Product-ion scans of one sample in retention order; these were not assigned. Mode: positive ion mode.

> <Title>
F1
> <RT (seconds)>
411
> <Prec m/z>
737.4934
|peak|M/Z|Abundance (%)|
|:-:|:-:|:-:|
|1|735.4874|100|
|2|737.4909|11|
$$$$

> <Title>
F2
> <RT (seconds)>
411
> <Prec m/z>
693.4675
|peak|M/Z|Abundance (%)|
|:-:|:-:|:-:|
|1|691.4608|100|
|2|693.4679|10|
$$$$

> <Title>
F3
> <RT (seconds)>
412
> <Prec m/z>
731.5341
|peak|M/Z|Abundance (%)|
|:-:|:-:|:-:|
|1|89.0595|5|
|2|133.0846|6|
|3|177.1093|2|
|4|255.2314|100|
|5|256.2357|18|
|6|713.5037|6|
|7|714.5085|3|
|8|731.5357|14|
$$$$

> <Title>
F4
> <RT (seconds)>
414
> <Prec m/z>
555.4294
|peak|M/Z|Abundance (%)|
|:-:|:-:|:-:|
|1|89.0587|3|
|2|133.0850|3|
|3|255.2312|100|
|4|256.2350|16|
|5|257.2379|2|
|6|537.4014|15|
|7|538.4042|4|
|8|555.4284|7|
$$$$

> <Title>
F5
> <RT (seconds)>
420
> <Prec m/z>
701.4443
|peak|M/Z|Abundance (%)|
|:-:|:-:|:-:|
|1|89.0596|9|
|2|184.0730|24|
|3|199.1328|17|
|4|215.1239|11|
|5|243.1219|6|
|6|447.2228|8|
|7|547.3116|17|
|8|563.3010|20|
|9|563.5019|11|
|10|701.4458|100|
$$$$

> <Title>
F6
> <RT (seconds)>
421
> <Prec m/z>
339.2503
|peak|M/Z|Abundance (%)|
|:-:|:-:|:-:|
|1|103.0598|8|
|2|123.1176|9|
|3|124.9774|8|
|4|171.1133|7|
|5|184.0408|7|
|6|204.9841|7|
|7|321.3110|7|
|8|337.2112|9|
|9|337.2401|11|
|10|339.2470|100|
$$$$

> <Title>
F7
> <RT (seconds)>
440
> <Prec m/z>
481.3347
|peak|M/Z|Abundance (%)|
|:-:|:-:|:-:|
|1|89.0551|9|
|2|95.0831|9|
|3|109.0953|6|
|4|133.0848|14|
|5|155.1037|7|
|6|177.1073|13|
|7|283.2624|100|
|8|284.2684|22|
|9|285.2743|10|
|10|479.3347|20|
$$$$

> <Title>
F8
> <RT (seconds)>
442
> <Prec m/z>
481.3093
|peak|M/Z|Abundance (%)|
|:-:|:-:|:-:|
|1|89.0598|4|
|2|102.0678|3|
|3|133.0845|11|
|4|177.1138|5|
|5|274.3144|5|
|6|283.2626|35|
|7|284.2643|8|
|8|470.3293|3|
|9|479.3323|5|
|10|481.3083|100|
$$$$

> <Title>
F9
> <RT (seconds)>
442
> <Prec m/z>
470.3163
|peak|M/Z|Abundance (%)|
|:-:|:-:|:-:|
|1|85.1042|14|
|2|133.0861|15|
|3|239.2370|18|
|4|240.2292|10|
|5|283.2628|100|
|6|284.2679|28|
|7|450.4418|10|
|8|468.2481|13|
|9|468.2873|13|
|10|470.3177|23|
$$$$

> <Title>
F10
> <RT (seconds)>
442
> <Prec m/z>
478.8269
|peak|M/Z|Abundance (%)|
|:-:|:-:|:-:|
|1|89.0584|19|
|2|102.0661|7|
|3|123.0879|8|
|4|124.0787|8|
|5|151.1219|7|
|6|229.1417|11|
|7|239.2381|9|
|8|282.2084|8|
|9|283.2615|100|
|10|284.2669|18|
$$$$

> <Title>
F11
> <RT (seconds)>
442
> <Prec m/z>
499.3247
|peak|M/Z|Abundance (%)|
|:-:|:-:|:-:|
|1|109.0997|6|
|2|133.0875|8|
|3|261.2554|10|
|4|283.2616|48|
|5|284.2633|11|
|6|492.3297|6|
|7|496.3197|11|
|8|496.8132|7|
|9|497.3306|9|
|10|499.3266|100|
$$$$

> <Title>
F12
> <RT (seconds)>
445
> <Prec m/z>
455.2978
|peak|M/Z|Abundance (%)|
|:-:|:-:|:-:|
|1|83.0837|6|
|2|169.1072|6|
|3|177.1280|9|
|4|291.2215|5|
|5|302.1477|5|
|6|341.2776|4|
|7|396.3545|5|
|8|453.2611|5|
|9|453.3199|5|
|10|455.3018|100|
$$$$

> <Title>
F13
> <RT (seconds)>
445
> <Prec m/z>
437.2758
|peak|M/Z|Abundance (%)|
|:-:|:-:|:-:|
|1|89.0609|41|
|2|98.9835|100|
|3|102.9689|24|
|4|123.0324|29|
|5|135.0862|18|
|6|216.1301|19|
|7|283.2611|73|
|8|377.2758|77|
|9|378.2715|27|
|10|380.2842|18|
$$$$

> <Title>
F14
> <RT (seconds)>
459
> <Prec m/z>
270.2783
|peak|M/Z|Abundance (%)|
|:-:|:-:|:-:|
|1|139.1104|3|
|2|270.2796|100|
$$$$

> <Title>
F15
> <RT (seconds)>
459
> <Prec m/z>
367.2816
|peak|M/Z|Abundance (%)|
|:-:|:-:|:-:|
|1|107.0809|65|
|2|151.0164|49|
|3|151.1483|81|
|4|204.1859|59|
|5|246.2281|73|
|6|356.1435|73|
|7|365.1442|100|
$$$$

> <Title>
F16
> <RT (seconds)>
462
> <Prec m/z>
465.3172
|peak|M/Z|Abundance (%)|
|:-:|:-:|:-:|
|1|188.0975|8|
|2|240.2678|7|
|3|284.2402|12|
|4|297.0789|8|
|5|299.0592|8|
|6|405.2975|40|
|7|441.3167|8|
|8|463.2971|13|
|9|463.3334|9|
|10|465.3113|100|
$$$$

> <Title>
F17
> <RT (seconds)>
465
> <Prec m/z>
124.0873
|peak|M/Z|Abundance (%)|
|:-:|:-:|:-:|
|1|124.0382|19|
|2|124.0865|100|
$$$$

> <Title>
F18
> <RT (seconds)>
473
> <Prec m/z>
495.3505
|peak|M/Z|Abundance (%)|
|:-:|:-:|:-:|
|1|89.0597|31|
|2|99.1181|5|
|3|133.0839|21|
|4|164.1040|6|
|5|177.1122|15|
|6|199.1241|6|
|7|283.1708|5|
|8|311.2940|100|
|9|312.2937|29|
|10|493.3526|9|
$$$$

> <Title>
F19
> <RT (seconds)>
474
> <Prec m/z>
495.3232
|peak|M/Z|Abundance (%)|
|:-:|:-:|:-:|
|1|89.0594|34|
|2|109.0998|7|
|3|129.1658|4|
|4|133.0832|21|
|5|177.1142|13|
|6|221.1445|9|
|7|311.2953|100|
|8|312.2948|27|
|9|313.3011|7|
|10|495.3236|77|
$$$$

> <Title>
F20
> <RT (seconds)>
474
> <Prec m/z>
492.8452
|peak|M/Z|Abundance (%)|
|:-:|:-:|:-:|
|1|89.0594|17|
|2|133.0867|26|
|3|166.0878|6|
|4|177.1086|12|
|5|199.1701|6|
|6|221.1336|8|
|7|227.1984|7|
|8|297.2791|9|
|9|311.2945|100|
|10|325.1899|6|
$$$$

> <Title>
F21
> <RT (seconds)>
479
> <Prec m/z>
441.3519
|peak|M/Z|Abundance (%)|
|:-:|:-:|:-:|
|1|79.0536|9|
|2|166.0806|8|
|3|311.2941|14|
|4|321.1383|11|
|5|338.3264|12|
|6|347.1653|8|
|7|370.2816|9|
|8|423.3108|9|
|9|439.2354|8|
|10|441.3539|100|
$$$$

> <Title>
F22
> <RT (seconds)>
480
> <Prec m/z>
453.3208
|peak|M/Z|Abundance (%)|
|:-:|:-:|:-:|
|1|87.0432|49|
|2|97.1009|53|
|3|98.9824|49|
|4|137.1328|49|
|5|186.9439|70|
|6|224.1693|60|
|7|285.1841|49|
|8|311.3011|100|
|9|313.3089|56|
|10|451.2902|72|
$$$$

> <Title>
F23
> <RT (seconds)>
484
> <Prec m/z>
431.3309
|peak|M/Z|Abundance (%)|
|:-:|:-:|:-:|
|1|98.9837|15|
|2|151.0730|15|
|3|189.0879|11|
|4|192.1072|9|
|5|247.0125|12|
|6|311.2156|12|
|7|311.2933|100|
|8|312.2976|53|
|9|429.3280|14|
|10|429.3781|16|
$$$$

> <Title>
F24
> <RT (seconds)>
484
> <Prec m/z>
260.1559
|peak|M/Z|Abundance (%)|
|:-:|:-:|:-:|
|1|103.0943|38|
|2|133.0514|47|
|3|147.0618|55|
|4|175.0612|96|
|5|176.0651|100|
|6|201.1092|51|
$$$$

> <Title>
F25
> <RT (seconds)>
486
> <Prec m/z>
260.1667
|peak|M/Z|Abundance (%)|
|:-:|:-:|:-:|
|1|87.0612|49|
|2|132.0595|19|
|3|175.0622|100|
|4|188.0693|25|
|5|189.0766|26|
|6|242.1609|26|
|7|243.1288|33|
$$$$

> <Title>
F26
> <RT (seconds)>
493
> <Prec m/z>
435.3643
|peak|M/Z|Abundance (%)|
|:-:|:-:|:-:|
|1|98.9838|100|
|2|116.9900|6|
|3|151.0934|6|
|4|229.0068|6|
|5|267.1519|5|
|6|311.2930|61|
|7|312.2906|11|
|8|341.2927|7|
|9|433.3085|5|
|10|435.3652|5|
$$$$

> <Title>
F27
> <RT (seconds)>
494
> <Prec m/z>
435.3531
|peak|M/Z|Abundance (%)|
|:-:|:-:|:-:|
|1|98.9831|100|
|2|99.0398|3|
|3|116.9920|5|
|4|164.9837|6|
|5|229.0114|5|
|6|267.1763|8|
|7|311.2928|16|
|8|312.2970|14|
|9|433.3046|9|
|10|435.3591|4|
$$$$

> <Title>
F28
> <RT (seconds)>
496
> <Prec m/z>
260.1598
|peak|M/Z|Abundance (%)|
|:-:|:-:|:-:|
|1|147.0665|2|
|2|175.0608|14|
|3|178.8676|4|
|4|189.0729|3|
|5|258.2776|3|
|6|260.1632|100|
$$$$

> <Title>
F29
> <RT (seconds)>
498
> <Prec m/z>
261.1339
|peak|M/Z|Abundance (%)|
|:-:|:-:|:-:|
|1|115.0763|21|
|2|161.0913|26|
|3|175.0614|100|
|4|176.0630|17|
$$$$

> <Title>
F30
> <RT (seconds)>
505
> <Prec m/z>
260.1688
|peak|M/Z|Abundance (%)|
|:-:|:-:|:-:|
|1|121.0688|57|
|2|130.9999|50|
|3|147.0647|39|
|4|175.0605|65|
|5|176.0674|100|
|6|186.0483|43|
|7|189.0659|52|
|8|207.8366|56|
|9|229.1366|44|
|10|239.8806|59|
$$$$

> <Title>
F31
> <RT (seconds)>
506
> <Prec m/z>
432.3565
|peak|M/Z|Abundance (%)|
|:-:|:-:|:-:|
|1|98.9834|100|
|2|116.9967|13|
|3|147.0684|7|
|4|191.1094|26|
|5|207.0960|6|
|6|213.0085|6|
|7|267.1735|7|
|8|283.2601|8|
|9|326.3048|6|
|10|432.3618|12|
$$$$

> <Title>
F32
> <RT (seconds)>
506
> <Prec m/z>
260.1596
|peak|M/Z|Abundance (%)|
|:-:|:-:|:-:|
|1|143.0901|6|
|2|147.0610|7|
|3|171.0592|3|
|4|175.0639|37|
|5|176.0716|9|
|6|186.0460|4|
|7|188.0633|5|
|8|260.1631|100|
$$$$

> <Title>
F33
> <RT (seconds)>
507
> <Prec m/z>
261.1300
|peak|M/Z|Abundance (%)|
|:-:|:-:|:-:|
|1|117.0614|11|
|2|141.0934|23|
|3|146.0618|14|
|4|175.0624|100|
|5|261.1323|60|
$$$$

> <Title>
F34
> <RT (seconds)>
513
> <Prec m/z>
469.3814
|peak|M/Z|Abundance (%)|
|:-:|:-:|:-:|
|1|151.1438|6|
|2|154.9924|5|
|3|188.0843|6|
|4|193.1986|7|
|5|208.0207|5|
|6|299.1412|5|
|7|314.3237|5|
|8|466.4834|8|
|9|467.3308|31|
|10|469.3858|100|
$$$$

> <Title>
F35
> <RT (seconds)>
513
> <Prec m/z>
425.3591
|peak|M/Z|Abundance (%)|
|:-:|:-:|:-:|
|1|117.0880|6|
|2|186.0887|7|
|3|212.1118|6|
|4|273.1580|6|
|5|290.1909|7|
|6|349.1700|6|
|7|379.2946|6|
|8|380.2915|5|
|9|423.3235|6|
|10|425.3590|100|
$$$$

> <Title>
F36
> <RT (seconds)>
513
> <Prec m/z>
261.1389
|peak|M/Z|Abundance (%)|
|:-:|:-:|:-:|
|1|144.0802|29|
|2|146.0999|30|
|3|147.0683|21|
|4|175.0602|100|
|5|176.0633|39|
|6|197.9217|49|
|7|219.1024|19|
$$$$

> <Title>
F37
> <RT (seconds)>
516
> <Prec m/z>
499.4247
|peak|M/Z|Abundance (%)|
|:-:|:-:|:-:|
|1|97.1004|15|
|2|117.0880|10|
|3|156.0948|10|
|4|160.0774|100|
|5|161.0582|13|
|6|161.0745|9|
|7|179.1768|10|
|8|188.0719|9|
|9|480.4462|9|
|10|499.4204|79|
$$$$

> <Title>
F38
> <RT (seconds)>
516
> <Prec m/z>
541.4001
|peak|M/Z|Abundance (%)|
|:-:|:-:|:-:|
|1|87.0428|100|
|2|117.0885|38|
|3|174.0356|27|
|4|228.2145|30|
|5|253.1680|27|
|6|256.2661|34|
|7|282.3114|98|
|8|283.2783|52|
|9|344.3268|30|
|10|539.5601|53|
$$$$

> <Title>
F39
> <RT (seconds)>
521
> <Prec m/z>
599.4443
|peak|M/Z|Abundance (%)|
|:-:|:-:|:-:|
|1|87.0424|11|
|2|101.0944|5|
|3|115.1132|5|
|4|117.0916|17|
|5|173.1526|13|
|6|243.1769|5|
|7|427.3069|4|
|8|597.0334|5|
|9|597.4326|100|
|10|599.4476|71|
$$$$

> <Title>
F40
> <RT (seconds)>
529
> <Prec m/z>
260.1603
|peak|M/Z|Abundance (%)|
|:-:|:-:|:-:|
|1|162.0480|43|
|2|175.0571|100|
|3|188.0678|50|
|4|202.0826|53|
$$$$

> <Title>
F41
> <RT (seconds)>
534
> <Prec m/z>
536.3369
|peak|M/Z|Abundance (%)|
|:-:|:-:|:-:|
|1|281.2929|11|
|2|282.2789|100|
|3|283.2794|20|
|4|299.3039|24|
|5|309.1099|12|
|6|355.0641|11|
|7|365.1696|9|
|8|421.2299|9|
|9|477.2897|33|
|10|534.5901|11|
$$$$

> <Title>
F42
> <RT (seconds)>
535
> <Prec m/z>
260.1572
|peak|M/Z|Abundance (%)|
|:-:|:-:|:-:|
|1|146.0591|100|
|2|147.0565|41|
|3|175.0578|97|
|4|176.0676|39|
|5|187.0548|39|
|6|190.0859|67|
$$$$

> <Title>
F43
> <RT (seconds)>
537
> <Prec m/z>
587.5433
|peak|M/Z|Abundance (%)|
|:-:|:-:|:-:|
|1|117.0818|8|
|2|265.2406|11|
|3|279.2362|9|
|4|311.2935|24|
|5|558.0175|25|
|6|559.0117|9|
|7|573.5201|11|
|8|585.4382|13|
|9|585.4778|11|
|10|587.5459|100|
$$$$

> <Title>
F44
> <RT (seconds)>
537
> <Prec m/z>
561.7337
|peak|M/Z|Abundance (%)|
|:-:|:-:|:-:|
|1|281.2957|14|
|2|282.2351|7|
|3|282.2794|82|
|4|299.3031|14|
|5|309.3247|19|
|6|310.3093|100|
|7|311.3148|8|
|8|327.3370|17|
|9|559.3782|7|
|10|559.5081|4|
$$$$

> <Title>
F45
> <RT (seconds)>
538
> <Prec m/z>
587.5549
|peak|M/Z|Abundance (%)|
|:-:|:-:|:-:|
|1|87.0463|17|
|2|225.9319|10|
|3|247.2455|10|
|4|265.2460|11|
|5|311.2905|31|
|6|312.2895|10|
|7|558.0043|21|
|8|585.4770|15|
|9|586.0460|53|
|10|587.5477|100|
$$$$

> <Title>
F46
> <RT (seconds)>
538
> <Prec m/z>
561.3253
|peak|M/Z|Abundance (%)|
|:-:|:-:|:-:|
|1|113.9317|4|
|2|282.2769|100|
|3|283.2816|10|
|4|299.3029|23|
|5|309.3275|12|
|6|310.3093|89|
|7|312.3091|4|
|8|327.3414|8|
|9|559.3784|15|
|10|561.3226|11|
$$$$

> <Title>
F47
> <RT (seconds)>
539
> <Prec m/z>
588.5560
|peak|M/Z|Abundance (%)|
|:-:|:-:|:-:|
|1|109.1024|39|
|2|115.0758|22|
|3|311.2897|94|
|4|393.9882|20|
|5|475.9940|24|
|6|532.2556|19|
|7|558.0209|42|
|8|586.0483|87|
|9|586.4399|29|
|10|588.5586|100|
$$$$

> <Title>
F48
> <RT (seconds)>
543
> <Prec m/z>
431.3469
|peak|M/Z|Abundance (%)|
|:-:|:-:|:-:|
|1|81.0709|12|
|2|98.9837|100|
|3|137.0555|12|
|4|166.0556|8|
|5|167.0706|23|
|6|177.0911|15|
|7|205.1236|9|
|8|235.1335|7|
|9|429.2798|14|
|10|429.3138|11|
$$$$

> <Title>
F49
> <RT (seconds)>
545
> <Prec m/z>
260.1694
|peak|M/Z|Abundance (%)|
|:-:|:-:|:-:|
|1|162.0546|20|
|2|175.0631|100|
|3|176.0638|31|
|4|177.0733|22|
|5|188.0718|17|
|6|200.1038|21|
|7|212.1631|17|
|8|214.1616|19|
|9|241.1133|15|
$$$$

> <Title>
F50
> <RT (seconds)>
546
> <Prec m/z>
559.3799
|peak|M/Z|Abundance (%)|
|:-:|:-:|:-:|
|1|79.0528|8|
|2|87.0431|25|
|3|98.1070|14|
|4|124.0879|19|
|5|190.9054|9|
|6|277.2270|9|
|7|308.2690|10|
|8|556.4636|9|
|9|556.5240|9|
|10|559.3796|100|
$$$$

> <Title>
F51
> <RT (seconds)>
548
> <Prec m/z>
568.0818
|peak|M/Z|Abundance (%)|
|:-:|:-:|:-:|
|1|281.2934|18|
|2|282.2784|100|
|3|283.2818|22|
|4|299.3054|18|
|5|309.3266|15|
|6|310.3093|72|
|7|311.3120|19|
|8|327.3397|15|
|9|565.5668|62|
|10|566.5702|38|
$$$$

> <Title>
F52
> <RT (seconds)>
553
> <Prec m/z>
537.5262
|peak|M/Z|Abundance (%)|
|:-:|:-:|:-:|
|1|99.9731|9|
|2|198.9052|11|
|3|257.1263|9|
|4|267.0087|10|
|5|272.7565|9|
|6|281.2925|9|
|7|282.2761|100|
|8|283.2791|13|
|9|299.3076|40|
|10|465.3846|12|
$$$$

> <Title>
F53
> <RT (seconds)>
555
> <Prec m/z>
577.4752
|peak|M/Z|Abundance (%)|
|:-:|:-:|:-:|
|1|186.1199|7|
|2|227.1981|100|
|3|236.2370|13|
|4|255.2277|12|
|5|282.2800|7|
|6|310.3063|11|
|7|338.3031|9|
|8|575.3659|7|
|9|575.4165|24|
|10|577.4716|9|
$$$$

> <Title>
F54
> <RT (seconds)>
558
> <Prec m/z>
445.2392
|peak|M/Z|Abundance (%)|
|:-:|:-:|:-:|
|1|137.0601|10|
|2|175.1051|11|
|3|187.1192|11|
|4|189.1331|12|
|5|195.1239|12|
|6|205.1220|10|
|7|399.2356|14|
|8|400.2374|13|
|9|443.3354|84|
|10|445.2363|100|
$$$$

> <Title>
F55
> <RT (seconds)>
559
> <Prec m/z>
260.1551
|peak|M/Z|Abundance (%)|
|:-:|:-:|:-:|
|1|90.9755|44|
|2|125.1029|34|
|3|147.0636|26|
|4|175.0591|100|
|5|176.0595|24|
$$$$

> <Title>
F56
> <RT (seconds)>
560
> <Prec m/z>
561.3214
|peak|M/Z|Abundance (%)|
|:-:|:-:|:-:|
|1|256.2401|9|
|2|281.2935|18|
|3|282.2814|48|
|4|299.3029|22|
|5|309.3222|15|
|6|310.3097|35|
|7|327.3356|17|
|8|559.3811|100|
|9|559.4524|13|
|10|561.3246|91|
$$$$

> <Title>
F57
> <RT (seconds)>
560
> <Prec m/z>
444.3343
|peak|M/Z|Abundance (%)|
|:-:|:-:|:-:|
|1|93.0682|100|
|2|111.1148|51|
|3|207.0309|49|
|4|207.0914|56|
|5|257.1895|56|
|6|321.7976|63|
|7|417.3751|54|
|8|429.0886|66|
|9|440.7425|54|
|10|441.3711|66|
$$$$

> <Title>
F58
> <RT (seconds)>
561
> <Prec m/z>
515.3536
|peak|M/Z|Abundance (%)|
|:-:|:-:|:-:|
|1|83.0563|11|
|2|123.1190|10|
|3|177.1503|9|
|4|255.2352|13|
|5|256.2663|21|
|6|346.2924|11|
|7|400.4000|11|
|8|512.4496|9|
|9|513.5200|13|
|10|515.3546|100|
$$$$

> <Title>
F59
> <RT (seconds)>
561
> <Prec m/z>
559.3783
|peak|M/Z|Abundance (%)|
|:-:|:-:|:-:|
|1|87.0439|16|
|2|124.0872|30|
|3|284.2914|26|
|4|538.5061|21|
|5|543.3909|13|
|6|556.4561|16|
|7|556.5266|49|
|8|557.3874|19|
|9|557.5426|17|
|10|559.3809|100|
$$$$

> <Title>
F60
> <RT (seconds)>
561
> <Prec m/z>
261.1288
|peak|M/Z|Abundance (%)|
|:-:|:-:|:-:|
|1|117.0584|6|
|2|146.0614|10|
|3|175.0618|17|
|4|188.0694|6|
|5|231.0271|5|
|6|261.1278|100|
$$$$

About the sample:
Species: Homo sapiens
Instrument: maXis impact HD
Method: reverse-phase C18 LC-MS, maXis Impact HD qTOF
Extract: 90% ethanol-water
Material: stool (fecal swab)
Study: American Gut Phase 1 - Metabolomics
